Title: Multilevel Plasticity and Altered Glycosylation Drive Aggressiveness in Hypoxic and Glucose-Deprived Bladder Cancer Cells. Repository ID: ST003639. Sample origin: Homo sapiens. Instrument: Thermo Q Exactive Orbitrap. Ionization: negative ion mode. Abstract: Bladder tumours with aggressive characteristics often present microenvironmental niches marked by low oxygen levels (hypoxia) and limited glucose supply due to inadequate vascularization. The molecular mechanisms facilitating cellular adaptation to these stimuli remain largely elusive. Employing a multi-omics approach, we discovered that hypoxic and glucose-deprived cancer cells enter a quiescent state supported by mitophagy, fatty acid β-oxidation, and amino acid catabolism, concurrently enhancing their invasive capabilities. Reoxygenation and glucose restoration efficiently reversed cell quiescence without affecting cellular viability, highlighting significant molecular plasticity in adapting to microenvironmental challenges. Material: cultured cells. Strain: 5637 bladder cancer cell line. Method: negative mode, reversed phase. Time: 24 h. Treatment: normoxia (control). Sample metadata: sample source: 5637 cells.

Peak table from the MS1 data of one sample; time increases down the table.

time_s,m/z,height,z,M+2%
313,124.8904,3.9e5,-,-
313,414.2874,2.0e5,-,-
313,178.9235,1.0e5,-,-
313,174.9495,9.9e4,-,-
314,614.2282,5.3e5,1,-
314,424.2485,5.0e5,-,-
314,178.9157,4.6e5,-,-
314,552.2574,3.9e5,-,-
314,187.1338,3.3e5,-,-
314,584.1947,1.9e5,-,-
314,629.2043,1.8e5,-,-
314,598.2507,1.5e5,-,-
314,620.1709,1.3e5,-,-
314,150.9203,1.2e5,-,-
314,187.8690,9.2e4,-,-
314,197.9635,7.9e4,-,-
314,185.1544,6.8e4,-,-
315,176.9615,2.0e5,-,-
315,601.1833,1.5e5,-,-
315,330.8081,1.5e5,-,-
315,120.8980,1.4e5,-,-
315,150.9150,9.4e4,-,-
315,265.8518,8.1e4,-,-
315,255.8228,7.9e4,-,-
315,187.8539,7.8e4,-,-
315,101.9239,7.8e4,-,-
315,176.9690,7.1e4,-,-
315,538.7482,5.4e4,-,-
317,318.9075,6.3e4,-,-
318,179.9025,3.0e5,-,-
318,165.0404,8.4e4,-,-
318,198.9075,7.8e4,-,-
318,222.8745,5.9e4,-,-
319,166.0505,3.3e5,-,-
319,315.1825,2.8e5,-,-
319,143.9089,1.6e5,-,-
319,376.8140,1.4e5,-,-
319,267.8490,9.3e4,-,-
319,518.8331,8.7e4,-,-
319,122.0321,8.0e4,-,-
319,264.8744,7.3e4,-,-
319,103.0391,6.4e4,-,-
321,225.9269,5.6e5,-,-
321,354.8681,1.9e5,-,-
321,196.9210,1.6e5,-,-
321,151.9041,1.6e5,-,-
321,211.1341,1.4e5,-,-
321,440.8165,1.4e5,-,-
321,333.2080,1.2e5,-,-
321,292.8918,1.2e5,-,-
321,438.8577,9.5e4,-,-
321,387.8429,9.0e4,-,-
321,316.8703,8.0e4,-,-
322,324.8650,1.5e5,-,-
322,242.9085,1.3e5,-,-
322,154.9469,1.0e5,-,-
322,776.5475,8.8e4,-,-
322,117.0548,8.6e4,-,-
322,294.8801,7.5e4,-,-
323,189.8650,1.3e5,-,-
323,191.8621,7.2e4,-,-
325,373.0975,2.8e5,-,-
325,198.8899,2.4e5,-,-
325,139.8721,1.8e5,-,-
325,214.8694,1.2e5,-,-
325,178.9693,6.8e4,-,-
326,572.2444,3.0e5,-,-
326,205.9234,2.0e5,-,-
326,569.2490,1.7e5,-,-
326,124.8849,1.5e5,-,-
326,682.2170,1.5e5,-,-
326,211.0361,1.3e5,-,-
326,248.8877,1.2e5,-,-
326,215.0100,1.1e5,-,-
326,187.8519,1.1e5,-,-
326,646.1936,8.4e4,-,-
326,147.0135,6.8e4,-,-
327,182.8965,6.3e5,-,-
327,601.1834,6.2e5,1,-
327,598.2504,5.5e5,1,-
327,141.9119,5.3e5,-,-
327,536.2309,4.9e5,1,-
327,138.9062,4.5e5,-,-
327,714.1536,4.5e5,1,-
327,195.8943,4.4e5,-,-
327,125.8982,4.4e5,-,-
327,604.1991,3.4e5,-,-
327,940.5315,3.3e5,-,-
327,536.2839,3.2e5,-,-
327,652.1827,3.0e5,-,-
327,913.5130,2.9e5,-,-
327,730.1254,2.9e5,-,-
327,574.1659,2.8e5,-,-
327,528.2963,2.7e5,-,-
327,568.2314,2.2e5,-,-
327,620.1701,2.1e5,-,-
327,556.1996,2.0e5,-,-
327,238.8587,1.9e5,-,-
327,590.2546,1.7e5,-,-
327,202.9609,1.6e5,-,-
327,267.8751,1.6e5,-,-
327,698.1775,1.5e5,-,-
327,199.1700,1.4e5,-,-
327,582.1999,1.4e5,-,-
327,680.1829,1.3e5,-,-
327,92.9190,1.3e5,-,-
327,729.1289,1.3e5,-,-
327,168.8752,1.3e5,-,-
327,731.1447,1.2e5,-,-
327,134.8744,1.2e5,-,-
327,628.2039,1.2e5,-,-
327,240.8558,1.2e5,-,-
327,184.9503,1.1e5,-,-
327,154.9736,1.1e5,-,-
327,134.9138,1.0e5,-,-
327,576.1623,9.7e4,-,-
327,718.1752,8.9e4,-,-
327,299.8363,6.7e4,-,-
327,75.0076,6.7e4,-,-
329,206.9219,5.8e5,-,-
329,265.8780,4.9e5,-,-
329,230.9865,3.3e5,-,-
329,275.9069,2.9e5,-,-
329,292.8978,2.8e5,-,-
329,145.8616,2.7e5,-,-
329,162.9314,2.6e5,-,-
329,130.8743,2.1e5,-,-
329,542.2280,1.7e5,-,-
329,311.8710,1.1e5,-,-
329,325.1665,1.1e5,-,-
329,121.9059,1.0e5,-,-
329,315.8054,1.0e5,-,-
329,744.1875,1.0e5,-,-
329,704.1244,1.0e5,-,-
329,161.9330,9.7e4,-,-
329,305.9105,7.8e4,-,-
329,108.9877,7.8e4,-,-
329,169.9071,7.7e4,-,-
330,223.0286,3.3e5,-,-
330,357.9792,2.5e5,-,-
330,327.0348,2.3e5,-,-
330,405.0127,2.2e5,-,-
330,240.0590,1.8e5,-,-
330,329.0305,1.6e5,-,-
330,340.9886,1.4e5,-,-
330,241.0570,1.2e5,-,-
330,151.8963,1.2e5,-,-
330,180.8618,7.7e4,-,-
330,243.8989,7.7e4,-,-
330,132.9911,7.2e4,-,-
330,307.9387,6.2e4,-,-
331,214.8907,9.5e4,-,-
332,166.8914,1.9e5,-,-
332,199.8942,7.6e4,-,-
332,299.8253,6.6e4,-,-
334,188.8945,2.3e5,-,-
334,213.9167,1.1e5,-,-
334,329.8456,8.1e4,-,-
334,534.8064,7.9e4,-,-
334,148.9424,7.1e4,-,-
334,193.9109,7.0e4,-,-
334,149.9124,6.5e4,-,-
335,385.8456,2.3e5,-,-
335,214.8899,1.0e5,-,-
335,187.8521,1.0e5,-,-
335,308.8860,8.7e4,-,-
335,185.0818,8.6e4,-,-
335,245.9509,8.6e4,-,-
335,308.7705,8.5e4,-,-
335,189.8491,6.5e4,-,-
335,296.8406,5.7e4,-,-
336,140.9854,4.3e5,-,-
336,253.1452,3.8e5,-,-
336,197.0203,1.9e5,-,-
336,174.9478,1.5e5,-,-
336,456.7893,1.3e5,-,-
336,324.8471,1.0e5,-,-
336,380.8668,9.6e4,-,-
336,311.8592,7.3e4,-,-
336,236.9690,6.9e4,-,-
336,310.9029,6.8e4,-,-
336,157.8626,6.1e4,-,-
336,272.9599,5.4e4,-,-
338,172.9576,5.1e5,-,-
338,174.9657,1.3e5,-,-
338,214.8977,1.1e5,-,-
338,187.8756,9.3e4,-,-
338,113.0235,8.3e4,-,-
338,369.8427,7.8e4,-,-
338,254.9422,7.4e4,-,-
338,305.9103,7.1e4,-,-
338,284.9186,6.0e4,-,-
338,173.9572,6.0e4,-,-
338,146.9479,5.8e4,-,-
339,176.9614,2.0e5,-,-
339,255.1609,1.5e5,-,-
339,290.9349,1.0e5,-,-
339,214.8617,9.1e4,-,-
339,324.8798,8.1e4,-,-
339,241.2178,7.4e4,-,-
339,264.8744,6.8e4,-,-
340,405.8653,9.4e4,-,-
340,240.8797,8.6e4,-,-
340,396.7899,8.5e4,-,-
340,144.9587,5.5e4,-,-
342,241.9110,2.2e5,-,-
342,94.9940,1.7e5,-,-
342,174.9634,1.2e5,-,-
342,292.8917,1.2e5,-,-
342,289.9386,1.1e5,-,-
342,483.8083,1.1e5,-,-
342,326.8518,1.0e5,-,-
342,295.1561,9.7e4,-,-
342,252.9041,8.4e4,-,-
342,371.8708,5.6e4,-,-
343,175.9684,5.9e5,-,-
343,161.8842,1.3e5,-,-
343,180.9126,1.2e5,-,-
343,274.8920,1.0e5,-,-
343,229.1812,9.1e4,-,-
343,322.8920,8.9e4,-,-
343,403.8325,8.9e4,-,-
343,242.9159,7.3e4,-,-
343,318.9071,7.1e4,-,-
343,438.8230,6.5e4,-,-
343,286.8024,5.6e4,-,-
343,124.9829,5.5e4,-,-
344,97.0108,1.7e5,-,-
344,518.8332,9.8e4,-,-
344,159.0658,7.6e4,-,-
346,176.9614,2.3e5,-,-
346,277.9157,8.6e4,-,-
346,267.8986,7.8e4,-,-
346,189.8711,6.6e4,-,-
347,215.1654,1.7e5,-,-
347,378.8463,9.4e4,-,-
347,214.8647,8.2e4,-,-
347,103.0391,7.4e4,-,-
347,283.8761,7.4e4,-,-
347,283.2651,6.7e4,-,-
347,344.9578,6.6e4,-,-
348,251.1659,2.8e5,-,-
348,225.1499,9.0e4,-,-
348,306.8602,8.7e4,-,-
349,273.0666,3.7e5,-,-
349,289.0390,3.2e5,-,-
349,418.9973,1.8e5,-,-
349,360.8414,9.3e4,-,-
349,150.9150,7.8e4,-,-
349,321.8738,6.4e4,-,-
349,186.8733,5.8e4,-,-
349,279.8627,5.2e4,-,-
351,137.9094,9.4e4,-,-
351,373.0977,8.8e4,-,-
351,187.8441,7.3e4,-,-
351,134.0465,5.8e4,-,-
352,136.9317,1.5e5,-,-
352,353.8711,6.4e4,-,-
352,192.9100,5.4e4,-,-
353,279.1610,1.1e5,-,-
353,219.0513,6.6e4,-,-
353,189.8426,5.4e4,-,-
355,201.1133,8.2e4,-,-
355,252.8303,6.8e4,-,-
355,310.9031,6.4e4,-,-
356,337.8925,8.7e4,-,-
356,318.9072,6.3e4,-,-
356,173.9572,6.2e4,-,-
357,241.1451,3.6e5,-,-
357,314.8187,1.4e5,-,-
357,163.9509,6.9e4,-,-
357,183.9918,6.1e4,-,-
359,313.2144,2.3e5,-,-
359,469.3661,1.6e5,-,-
359,309.1718,1.5e5,-,-
359,201.1496,1.0e5,-,-
359,387.8435,5.7e4,-,-
359,160.9822,5.0e4,-,-
360,257.9018,6.2e5,-,-
360,179.9218,2.3e5,-,-
360,498.2855,1.1e5,-,-
360,226.9659,1.1e5,-,-
360,178.9234,6.2e4,-,-
360,130.9652,5.8e4,-,-
361,220.8964,3.0e5,-,-
361,257.1766,2.7e5,-,-
361,159.8863,2.2e5,-,-
361,372.9025,1.9e5,-,-
361,199.1339,1.7e5,-,-
361,440.8168,1.2e5,-,-
361,187.8530,9.2e4,-,-
361,180.0664,7.9e4,-,-
361,195.8740,6.0e4,-,-
363,375.8169,8.0e4,-,-
363,387.8783,6.0e4,-,-
363,296.8314,5.9e4,-,-
364,160.9756,4.1e5,-,-
364,174.9684,1.3e5,-,-
364,310.9319,6.9e4,-,-
364,113.0235,6.8e4,-,-
364,211.9084,5.6e4,-,-
364,149.9124,5.3e4,-,-
365,305.9277,2.4e5,-,-
365,255.1609,8.3e4,-,-
365,253.1452,7.3e4,-,-
365,362.8750,7.0e4,-,-
365,332.7956,6.5e4,-,-
367,175.9592,5.7e5,-,-
367,251.1659,8.2e4,-,-
367,502.8595,6.3e4,-,-
367,231.0354,6.1e4,-,-
367,75.0076,5.7e4,-,-
367,522.8102,5.4e4,-,-
368,237.8868,4.7e5,-,-
368,239.1294,2.5e5,-,-
368,369.8728,1.1e5,-,-
368,187.8536,1.1e5,-,-
368,357.8271,1.0e5,-,-
368,449.8490,9.7e4,-,-
368,175.9512,9.1e4,-,-
368,464.8231,7.9e4,-,-
368,272.9601,7.3e4,-,-
368,311.8591,7.1e4,-,-
368,121.9059,6.8e4,-,-
368,154.9000,6.8e4,-,-
368,264.8747,6.7e4,-,-
368,194.9564,6.1e4,-,-
368,148.9423,5.7e4,-,-
369,324.8647,1.4e5,-,-
369,459.2041,1.2e5,-,-
369,174.8939,5.8e4,-,-
371,438.8578,9.8e4,-,-
372,467.8358,1.1e5,-,-
372,418.8960,9.5e4,-,-
372,267.8489,8.9e4,-,-
373,319.8904,6.2e5,-,-
373,267.1611,1.0e5,-,-
373,322.9176,9.3e4,-,-
373,389.8926,7.4e4,-,-
373,183.0041,5.8e4,-,-
374,290.8944,1.5e5,-,-
374,305.9185,1.0e5,-,-
374,360.9710,6.1e4,-,-
374,469.7979,6.1e4,-,-
374,127.8806,6.1e4,-,-
374,175.0177,5.6e4,-,-
374,369.8424,5.5e4,-,-
376,166.9239,6.3e5,-,-
376,176.9614,2.1e5,-,-
376,309.1718,1.8e5,-,-
376,232.9151,1.1e5,-,-
376,296.8841,8.2e4,-,-
376,225.9092,7.5e4,-,-
376,75.0076,6.4e4,-,-
376,451.8618,6.3e4,-,-
376,305.9108,5.7e4,-,-
376,187.9291,5.6e4,-,-
377,202.0091,1.9e5,-,-
377,387.8601,1.3e5,-,-
377,174.9426,1.2e5,-,-
377,311.8769,7.0e4,-,-
377,241.2178,6.8e4,-,-
377,318.9072,6.0e4,-,-
377,335.8827,5.6e4,-,-
378,135.9122,2.1e5,-,-
378,249.8699,8.9e4,-,-
378,171.0197,5.8e4,-,-
380,224.1659,2.3e5,-,-
380,308.9080,7.9e4,-,-
380,176.9061,5.6e4,-,-
381,243.1971,2.5e5,-,-
381,193.8770,1.8e5,-,-
381,454.8222,1.1e5,-,-
381,194.0821,8.1e4,-,-
381,176.9689,7.7e4,-,-
381,204.9668,5.5e4,-,-
382,512.3011,4.1e5,-,-
382,303.9128,1.4e5,-,-
382,187.8692,9.4e4,-,-
382,344.9579,6.9e4,-,-
384,333.2083,3.4e5,-,-
384,190.9353,8.5e4,-,-
384,147.0135,8.3e4,-,-
384,227.2020,7.9e4,-,-
384,216.8857,7.8e4,-,-
384,281.8557,7.2e4,-,-
384,182.8848,6.6e4,-,-
384,222.8745,6.2e4,-,-
384,218.8815,5.8e4,-,-
385,148.9666,1.8e5,-,-
385,253.2179,1.4e5,-,-
385,287.2239,7.3e4,-,-
385,387.8781,6.3e4,-,-
385,226.9134,5.7e4,-,-
386,102.9224,1.6e5,-,-
386,150.9464,1.5e5,-,-
386,343.2137,1.3e5,-,-
386,174.9483,1.3e5,-,-
386,177.0919,7.6e4,-,-
386,144.1105,7.5e4,-,-
